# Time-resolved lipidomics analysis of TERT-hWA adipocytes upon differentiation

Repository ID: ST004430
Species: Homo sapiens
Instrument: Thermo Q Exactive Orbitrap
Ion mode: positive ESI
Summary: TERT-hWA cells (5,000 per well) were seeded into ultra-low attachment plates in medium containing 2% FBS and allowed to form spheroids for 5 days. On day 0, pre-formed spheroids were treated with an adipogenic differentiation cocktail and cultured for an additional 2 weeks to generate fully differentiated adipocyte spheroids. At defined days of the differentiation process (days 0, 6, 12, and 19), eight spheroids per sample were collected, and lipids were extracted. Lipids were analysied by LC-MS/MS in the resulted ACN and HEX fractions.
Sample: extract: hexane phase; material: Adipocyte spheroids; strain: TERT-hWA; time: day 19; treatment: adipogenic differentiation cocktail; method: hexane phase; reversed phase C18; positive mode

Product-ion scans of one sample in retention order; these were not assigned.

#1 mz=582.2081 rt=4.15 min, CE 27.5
65.8959 999
73.9479 71
86.0794 63
90.0144 68
97.0063 215
99.9558 65
100.0074 75
124.8550 65
126.0968 72
161.0540 76
173.8131 88
175.2260 74
211.9565 80
235.1761 72
238.8458 71
249.1713 85
307.2295 73
319.9091 86
355.0707 83
379.7270 77

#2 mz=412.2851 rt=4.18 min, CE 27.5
57.0707 132
78.9826 94
80.9486 621
82.9456 425
90.9772 450
97.0061 175
110.9385 112
118.1245 97
136.1818 86
164.9204 107
216.9227 310
218.0838 90
218.9197 197
235.1282 119
237.0911 125
239.2645 90
276.2469 108
293.1538 137
293.9889 92
311.1652 124
320.2352 118
328.0822 254
349.2167 532
367.2279 999
404.2775 107

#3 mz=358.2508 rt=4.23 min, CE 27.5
60.0113 70
65.9052 999
80.8836 74
90.9771 108
91.0549 875
97.0084 245
105.1246 87
127.1343 75
149.0233 378
159.0208 77
164.9149 117
164.9208 619
215.0837 419
222.8793 277
232.9082 155
236.1302 81
272.1307 76
275.1410 240
331.2008 81

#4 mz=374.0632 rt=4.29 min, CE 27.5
54.9705 148
66.0022 999
66.0042 973
90.9773 360
97.0060 525
97.0094 303
98.9848 439
105.1173 150
174.9925 239
176.9892 198
184.9391 160
185.9980 171

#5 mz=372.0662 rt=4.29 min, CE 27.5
66.0023 999
73.0478 90
80.9484 78
82.9456 132
90.9773 118
91.0580 359
93.0371 85
96.9061 72
97.0055 184
97.0086 171
98.9847 295
104.8496 80
115.8680 74
133.1046 102
140.9781 89
147.0654 93
159.0419 84
174.9925 167
286.0102 106
327.0790 188
333.2193 97
345.3377 100
356.0698 106

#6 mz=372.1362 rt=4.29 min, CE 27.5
57.9868 231
65.8822 379
73.0476 609
74.0472 274
80.9487 505
82.9456 348
90.9773 826
91.0580 999
97.0084 759
98.9848 687
131.8381 244
133.1047 381
159.0422 282
174.9923 542
216.0565 285
231.1086 259
244.8442 220
254.7963 287
272.2542 329
286.0103 655
327.0273 272
327.0782 885
348.0787 249

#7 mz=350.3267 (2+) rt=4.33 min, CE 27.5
57.0708 65
65.6621 340
65.6641 258
67.8553 35
68.7769 39
69.3602 36
71.0862 84
78.5945 36
80.9486 91
85.1019 68
85.9889 36
89.0604 419
90.9773 68
97.0068 202
99.1174 47
107.0708 97
133.0861 132
148.1131 39
149.1174 67
151.0968 999
164.9208 200
222.8796 47
224.8768 69
264.7020 36
304.2612 43
306.5180 45
341.4785 44
663.5001 42

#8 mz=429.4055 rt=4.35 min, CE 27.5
57.0707 149
67.0415 166
78.9008 149
80.9485 248
82.9456 187
90.9772 285
92.9447 159
93.9814 166
97.0081 412
127.8903 153
133.9187 151
164.9208 235
203.9437 167
216.9230 162
289.7473 163
301.1413 194
303.3048 246
310.2830 174
321.3153 198
338.3421 999

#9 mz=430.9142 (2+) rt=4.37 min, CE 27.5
62.8846 31
66.4077 238
66.4095 73
66.4109 38
80.9485 169
90.9772 698
97.0057 56
97.0089 62
116.5461 31
129.9473 31
154.5017 31
157.0614 31
158.9643 999
164.9206 100
192.4002 32
193.0216 34
226.9517 874
248.3208 31
294.8789 57
303.8616 41
311.2942 83
388.0241 31
427.2290 33
440.4756 32
639.5721 41
751.5883 38

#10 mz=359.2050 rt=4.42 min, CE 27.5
55.0309 57
73.0892 59
80.9485 78
84.9197 49
91.0548 65
96.9224 76
97.0063 232
149.0233 62
164.9208 999
167.1573 62
222.8793 529
232.9084 113

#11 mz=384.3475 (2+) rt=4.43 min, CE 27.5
56.2869 82
65.7033 339
65.7052 999
75.3411 83
80.9484 190
83.0862 111
97.0066 384
102.0918 576
123.1174 188
128.1073 128
129.3252 78
140.2654 79
163.1490 85
180.8946 94
186.9494 78
193.1400 94
194.1722 78
258.9588 81
282.4896 82
303.3043 171
321.3164 190
338.3417 524
343.7322 86
390.1106 91
525.4725 99
525.5719 90
575.4103 82
585.3749 249

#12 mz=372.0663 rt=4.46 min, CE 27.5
80.9485 233
82.9456 584
90.9772 308
91.0580 355
97.0069 999
98.9847 769
107.9674 515
174.9925 796
251.0010 496
327.0789 368

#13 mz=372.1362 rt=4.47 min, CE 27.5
55.9820 216
70.9833 171
80.9486 328
82.9456 231
84.0616 228
90.9772 657
91.0580 409
97.0066 999
98.9848 847
107.9672 373
174.9924 565
251.0002 356
254.1756 209
327.0790 526

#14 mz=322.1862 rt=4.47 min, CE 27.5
52.9848 364
80.9486 745
87.9279 355
90.0213 422
97.0080 999
104.0086 366
107.9672 393
140.9015 357
143.0707 457
150.8922 451
154.9694 508
159.9239 404
180.8944 459
187.0972 758
245.8807 545
310.1250 392

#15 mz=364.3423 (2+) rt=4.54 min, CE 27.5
57.0708 162
66.1680 333
71.0863 129
73.0291 51
78.4480 32
80.9486 90
82.9454 51
85.1019 98
87.0447 50
89.0604 685
90.9773 236
97.0058 76
107.0709 70
133.0864 225
149.0241 38
149.1176 115
151.0968 999
158.9641 70
164.9211 58
216.2434 33
236.9776 38
246.8198 32
251.0477 48
252.0508 50
297.9897 42
306.8520 280
376.8378 33
615.1675 36

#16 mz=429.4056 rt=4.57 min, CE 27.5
80.9485 395
90.9773 318
97.0061 610
122.8972 155
154.9348 154
184.9924 187
301.1421 203
315.1122 188
338.3416 999
371.1637 307
412.9304 178

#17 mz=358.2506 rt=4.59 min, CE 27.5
52.0129 77
91.0548 999
97.0079 341
110.0799 104
130.0430 87
149.0236 423
159.0751 97
164.9206 617
191.0704 170
209.0811 221
215.0831 695
222.8790 243
230.0625 87
232.9082 140
260.9641 103
275.1414 216
311.2542 89
325.2738 83
343.0616 83

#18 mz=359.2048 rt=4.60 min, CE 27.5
80.9485 99
90.9769 69
96.9224 170
97.0070 255
149.1702 56
164.9207 999
189.8357 61
222.8791 497
232.9086 189
335.6552 56
359.2000 71

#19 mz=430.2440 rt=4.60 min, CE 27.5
80.9486 788
82.9455 146
87.0073 143
90.9772 996
97.0055 384
97.0090 457
106.9771 138
158.9645 809
164.9211 226
216.9232 177
224.8762 148
226.9521 256
256.3218 153
294.8788 201
303.0014 162
311.2949 999
339.3441 277

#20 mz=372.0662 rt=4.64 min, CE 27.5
60.0817 88
65.9971 999
80.9486 134
82.9457 122
84.0405 83
90.9772 195
94.0389 95
97.0061 288
98.9848 245
107.9032 93
107.9674 91
129.0551 115
148.0685 120
174.9926 243
185.2183 92
243.8515 82
327.0786 170
330.6974 96
364.8126 87

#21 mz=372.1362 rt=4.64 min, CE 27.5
55.0758 289
60.0816 294
65.8812 999
80.9486 646
82.9457 529
85.9521 333
88.9731 308
90.9773 731
91.0580 825
97.0056 545
97.0089 917
98.9848 851
107.9674 483
111.0444 390
129.0550 502
147.0655 464
174.9928 754
204.8675 386
315.6966 334
320.8820 340
327.0786 732

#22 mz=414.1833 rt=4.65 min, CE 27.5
80.9486 103
82.9454 174
90.9773 208
97.0067 280
102.1282 183
107.0475 77
171.0057 252
172.0087 110
189.0162 445
190.0191 180
231.0634 92
301.1411 632
302.1447 999
327.0792 112
346.8771 94

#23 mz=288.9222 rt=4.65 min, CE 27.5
57.0707 42
65.8991 67
65.9010 186
71.0863 42
80.9486 31
85.1018 36
90.9773 999
97.0069 98
107.0706 31
125.0004 37
220.9348 169

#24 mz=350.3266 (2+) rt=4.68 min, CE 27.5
57.0708 81
58.9818 38
60.0992 38
61.7563 42
62.9852 43
66.4067 225
66.4087 74
66.4099 59
71.0863 69
80.9485 90
85.1019 104
89.0603 386
90.9773 63
97.0082 123
107.0708 52
116.6204 41
133.0864 109
149.1173 57
151.0967 999
164.9209 331
168.8401 38
183.1683 39
202.0656 39
222.8798 68
224.8772 75
321.2247 42
355.3785 40
697.0547 39

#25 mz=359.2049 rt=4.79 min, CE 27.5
50.0658 47
53.9066 58
80.9485 182
91.0549 120
96.9224 96
97.0070 243
152.9652 59
164.9208 999
213.1521 56
222.8793 364
232.9083 108
241.7347 51
250.9829 53
322.8058 56

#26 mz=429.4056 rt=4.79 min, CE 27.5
74.0852 175
80.9485 384
82.9456 307
90.9773 216
97.0060 402
97.1015 214
107.9672 232
164.9207 204
192.1496 183
194.0705 191
279.2712 183
301.1410 220
321.3162 357
338.3414 999
359.0054 187
359.0291 270

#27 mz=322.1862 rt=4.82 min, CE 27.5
57.0707 414
66.9605 357
80.9485 635
97.0082 999
105.0492 324
124.9875 311
147.9988 367
157.0500 420
163.1336 427
187.0970 962

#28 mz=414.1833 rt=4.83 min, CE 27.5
63.0071 51
80.9485 106
82.9455 125
90.9772 143
97.0063 141
97.0092 113
102.1282 174
171.0056 141
172.0087 97
189.0163 307
190.0194 188
223.0805 55
301.1419 404
302.1448 999
307.2007 63
327.0786 184
337.9079 52

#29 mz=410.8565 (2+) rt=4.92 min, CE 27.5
58.5852 52
59.4251 58
65.7578 250
65.7597 679
67.3535 56
80.9486 996
85.4190 58
88.5525 58
90.9771 338
97.0069 291
102.6177 74
148.9651 63
158.9644 181
160.2814 52
161.4355 61
164.9204 96
194.3771 63
206.8944 203
216.9231 999
223.7964 56
226.5469 68
226.9520 123
327.0786 510
366.2822 70
369.1253 447
387.1357 69
577.5359 68
757.6027 89

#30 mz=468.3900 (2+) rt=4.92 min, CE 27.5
66.2657 169
66.2676 660
73.8054 84
80.9485 327
89.0604 999
90.9772 153
93.4897 79
96.1114 77
97.0069 282
103.6018 77
128.9539 303
133.0862 993
149.1172 147
158.9639 120
164.9210 139
176.8217 84
177.1125 375
205.9565 93
206.8943 297
216.9231 485
227.1279 92
239.1497 113
264.9290 126
283.1758 723
306.1404 96
411.2136 81
522.0830 84
539.9278 84

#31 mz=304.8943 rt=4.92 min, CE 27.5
58.9383 30
90.9773 999
97.0062 75
111.8790 30
128.9539 45
164.9209 43
224.0812 30
272.0808 34
282.9107 34

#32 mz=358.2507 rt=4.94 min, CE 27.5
59.0313 68
80.9484 122
90.9771 117
91.0549 756
97.0061 127
149.0236 390
155.8978 92
159.0205 142
164.9207 999
182.7782 77
209.0810 92
215.0833 464
222.8793 537
232.9084 189
275.1409 229

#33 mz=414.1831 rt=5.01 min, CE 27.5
78.9214 45
80.9486 100
82.9455 74
90.9772 170
97.0075 131
102.1281 163
163.7973 50
164.9208 82
171.0056 174
172.0091 88
178.1090 46
189.0160 249
190.0193 154
191.1596 50
301.1408 446
302.1447 999
307.9223 43
327.0787 144
344.3986 47
346.7505 55
358.0593 49
369.1265 54
373.3387 44
386.9826 46
400.7611 52

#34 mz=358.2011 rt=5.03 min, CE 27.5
52.0434 97
57.0707 117
63.9620 116
73.0292 135
91.0548 999
96.9224 124
97.0066 235
98.9480 103
112.9676 108
149.0238 456
159.0210 226
164.9207 622
170.8965 99
198.9104 97
215.0838 504
222.8795 318
256.7264 113
275.1406 206

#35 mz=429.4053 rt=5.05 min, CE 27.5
65.8947 137
65.8962 999
69.9043 71
77.0611 76
80.9484 177
83.0864 64
90.9773 98
97.0074 362
107.9674 134
128.8724 70
155.8529 73
303.3051 87
321.3162 174
338.3422 556

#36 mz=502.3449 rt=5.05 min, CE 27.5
97.0068 297
153.1656 54
154.9948 53
266.2828 61
294.8267 60
340.8885 54
401.2246 999
457.2871 201

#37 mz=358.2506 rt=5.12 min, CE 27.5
75.8868 80
80.9484 109
90.0719 91
91.0549 728
95.8827 81
96.9224 105
97.0081 305
123.0427 86
149.0236 307
159.0210 123
164.9207 999
174.8660 93
187.8224 89
215.0836 620
218.2454 97
222.8795 365
232.9081 118
275.1413 365
353.2524 99

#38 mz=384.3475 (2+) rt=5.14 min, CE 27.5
57.5918 113
62.0608 122
67.7094 95
80.9485 150
81.0708 94
81.4212 108
97.0068 784
97.6423 94
102.0919 999
111.1172 102
123.1173 112
123.7296 93
124.0654 101
164.9209 214
174.0452 97
180.8951 195
198.9570 94
228.9581 202
248.8822 148
267.9556 97
321.3164 320
335.3093 108
338.3419 716
366.8723 105
444.7592 95
504.6610 127
530.5712 105
585.3754 317

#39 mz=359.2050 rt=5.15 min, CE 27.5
64.9696 51
80.9487 73
91.0549 65
92.0584 59
96.9223 116
97.0048 55
97.0076 212
107.9343 47
136.0012 57
164.9208 999
165.8920 53
177.0207 62
209.2310 56
222.8794 611
232.9082 141
290.8684 55
352.4045 57

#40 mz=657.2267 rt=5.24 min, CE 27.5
89.0604 187
97.0065 999
132.0990 188
194.9314 177
234.8026 235
253.8621 190
307.0581 210
548.2537 206

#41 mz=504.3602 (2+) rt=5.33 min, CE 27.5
96.9224 185
97.0054 216
97.0087 282
132.9192 100
133.0864 119
164.9207 287
176.9711 97
195.0449 98
199.2045 115
201.2648 97
222.8769 114
226.9520 97
232.8974 131
232.9082 999
266.1470 93
287.5634 99
300.8233 130
300.8958 679
347.1775 882
403.2407 653
407.2358 110
459.3012 179
463.2977 165
479.3611 122
575.0711 110
612.0854 118
823.9058 121
944.6080 117

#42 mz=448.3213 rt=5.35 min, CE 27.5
80.9486 40
84.0189 11
90.9772 79
92.0081 13
97.0056 28
97.0086 24
107.9674 54
128.9540 31
158.9645 78
161.0782 14
164.9209 21
167.0216 15
185.0809 16
187.0372 22
218.1066 12
226.9522 29
243.9419 16
306.8530 19
326.9569 15
374.3488 13
395.2908 15
430.3112 29
448.3220 999

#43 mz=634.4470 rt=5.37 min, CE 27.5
80.9486 110
90.9771 160
97.0071 407
115.1298 68
158.9643 340
216.9230 83
226.9520 999
227.2008 218
229.7401 81
233.1538 88
268.9860 76
275.8289 72
299.7700 96
360.8799 81
393.4515 82
404.3757 84
459.2550 131
515.3176 195
543.3850 657
571.3815 386

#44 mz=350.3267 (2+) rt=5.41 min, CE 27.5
57.0707 75
66.2400 81
66.2418 435
71.0863 117
85.1019 62
87.0810 43
89.0603 467
89.7366 43
90.9774 82
97.0075 163
99.6481 42
107.0708 96
123.1172 47
133.0863 94
134.9841 43
149.1175 57
151.0967 999
164.9208 230
194.0202 56
222.8794 102
224.8762 52
238.1859 47
242.7346 42
387.8466 45
398.4973 62
450.7950 57
629.7432 58
635.0073 55

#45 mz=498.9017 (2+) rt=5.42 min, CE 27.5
80.9486 49
89.0604 59
90.9772 412
97.0072 77
105.0704 48
133.0861 37
158.9643 704
206.4571 31
226.9518 999
294.8790 56
798.6168 35
946.7854 34

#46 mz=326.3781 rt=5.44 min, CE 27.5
59.0500 26
80.9486 12
88.0763 32
97.0054 15
97.0088 18
98.9847 311
117.0914 10
128.9537 10
159.0419 82
174.9925 63
233.0361 10
326.3785 999

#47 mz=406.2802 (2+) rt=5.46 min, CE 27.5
57.0706 141
65.0479 83
65.9341 721
65.9361 429
69.4847 99
71.0863 197
75.5389 126
80.9485 230
82.9456 128
85.1018 183
88.7771 95
88.7832 87
90.9772 115
97.0080 352
140.2368 80
150.9642 88
164.9208 220
167.8821 88
185.0812 347
222.8794 371
270.3261 93
302.6942 93
338.9218 114
360.3240 999
449.8679 101
536.6884 99
541.2438 102
604.3088 112

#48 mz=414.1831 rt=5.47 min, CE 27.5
56.0030 39
56.9054 42
80.9485 109
82.9455 84
84.0949 41
90.9771 116
97.0066 142
102.1282 126
150.9651 37
171.0055 240
172.0088 122
172.8109 47
189.0161 323
190.0198 110
220.9354 47
225.9072 51
231.0628 57
266.1967 42
301.1414 513
302.1445 999
327.0789 130
369.1268 49

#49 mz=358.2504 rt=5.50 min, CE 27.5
63.0940 92
90.9772 132
91.0549 999
96.9223 157
97.0058 264
97.0090 226
137.1724 124
149.0236 390
159.0208 179
164.9208 930
182.9425 101
205.0857 129
209.0816 134
215.0835 656
222.8795 711
271.1455 172
272.2339 117
324.7323 109

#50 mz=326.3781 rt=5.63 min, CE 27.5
59.0499 31
80.9485 27
88.0763 25
97.0077 29
98.9847 306
117.0913 13
159.0419 54
174.9925 42
186.2219 12
233.0368 10
326.3784 999

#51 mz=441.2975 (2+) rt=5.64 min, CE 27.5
65.7945 189
65.7965 161
68.2952 23
79.8290 24
80.9484 37
81.2410 21
90.9773 152
91.9718 23
94.8440 21
97.0054 53
97.0089 70
102.0919 36
156.8179 23
158.9643 92
164.9207 26
165.4063 22
172.6771 27
195.5974 23
216.1230 28
220.4594 28
226.3161 26
230.0636 28
260.9341 23
315.1569 61
441.2982 999
461.8479 25
555.4033 27
626.4023 25
